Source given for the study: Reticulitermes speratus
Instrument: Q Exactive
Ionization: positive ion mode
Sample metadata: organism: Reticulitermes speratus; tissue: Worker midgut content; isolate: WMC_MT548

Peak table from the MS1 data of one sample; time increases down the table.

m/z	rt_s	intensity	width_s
692.450	1004	6.4e4	9
716.552	1004	6.1e4	9
323.957	1004	2.3e4	109
650.403	1005	2.7e4	6
759.223	1007	5.5e4	89
282.905	1007	2.8e4	16
680.450	1007	2.7e4	10
430.244	1007	2.4e4	53
354.337	1009	7.8e4	14
658.438	1009	6.0e4	10
663.393	1009	3.4e4	8
304.306	1009	2.4e4	28
270.279	1010	4.3e4	78
392.994	1010	3.1e4	51
555.353	1010	2.5e4	54
342.264	1010	2.4e4	79
672.526	1014	7.0e4	12
394.332	1019	2.8e4	11
352.321	1021	2.5e4	9
565.363	1022	2.9e4	61
423.431	1024	5.3e4	10
304.176	1024	3.2e4	90
354.932	1024	2.6e4	100
242.925	1024	2.3e4	63
328.285	1024	2.3e4	98
628.500	1025	9.2e4	10
917.573	1025	2.7e4	43
279.042	1027	2.9e4	14
475.387	1029	4.6e4	9
491.361	1029	2.9e4	7
687.202	1033	2.5e4	31
279.232	1033	2.4e4	61
304.267	1035	4.9e4	16
300.024	1035	2.4e4	64
584.473	1036	9.3e4	12
650.403	1036	3.2e4	8
746.563	1038	2.3e4	15
339.904	1039	4.2e4	36
376.319	1039	3.1e4	8
460.400	1041	6.6e4	12
343.173	1041	3.5e4	102
660.275	1041	2.5e4	15
480.234	1046	2.7e4	8
540.447	1049	9.2e4	10
309.948	1049	2.8e4	130
414.270	1051	3.3e4	71
251.047	1051	2.4e4	26
554.176	1055	9.2e4	12
274.274	1055	2.5e4	30
297.242	1055	2.4e4	38
263.237	1056	2.5e4	66
678.462	1058	1.1e5	55
681.253	1058	3.6e4	49
698.438	1058	3.2e4	25
376.318	1061	1.2e5	11
496.421	1061	9.9e4	11
319.300	1061	2.4e4	9
399.394	1063	8.0e4	9
323.932	1063	2.9e4	36
241.204	1063	2.7e4	16
609.338	1067	5.6e4	9
379.751	1067	2.8e4	28
430.244	1067	2.7e4	25
392.994	1067	2.4e4	27
454.389	1069	7.8e4	13
335.033	1069	2.7e4	18
496.384	1071	1.1e5	8
501.340	1071	8.5e4	14
285.969	1071	3.7e4	22
555.354	1072	4.3e4	24
517.314	1072	3.8e4	14
357.236	1072	3.5e4	63
235.190	1072	2.6e4	41
250.119	1072	2.4e4	18
317.150	1074	1.4e5	1704
320.235	1074	6.8e4	13
304.230	1074	5.6e4	22
341.905	1074	2.7e4	59
282.263	1075	1.7e5	11
282.293	1075	9.9e4	13
444.363	1075	9.5e4	9
426.289	1075	9.2e4	9
401.262	1075	9.2e4	13
452.395	1075	8.9e4	15
458.306	1075	6.5e4	9
430.311	1075	4.9e4	9
262.607	1075	3.8e4	7
272.938	1075	3.3e4	20
316.987	1075	3.2e4	24
431.225	1075	3.2e4	11
653.416	1075	3.0e4	71
222.170	1075	2.8e4	61
244.191	1075	2.6e4	24
432.281	1075	2.4e4	64
247.242	1077	1.5e5	9
407.258	1077	1.3e5	9
511.829	1077	1.2e5	9
455.306	1077	9.4e4	9
434.219	1077	9.3e4	9
382.204	1077	9.1e4	9
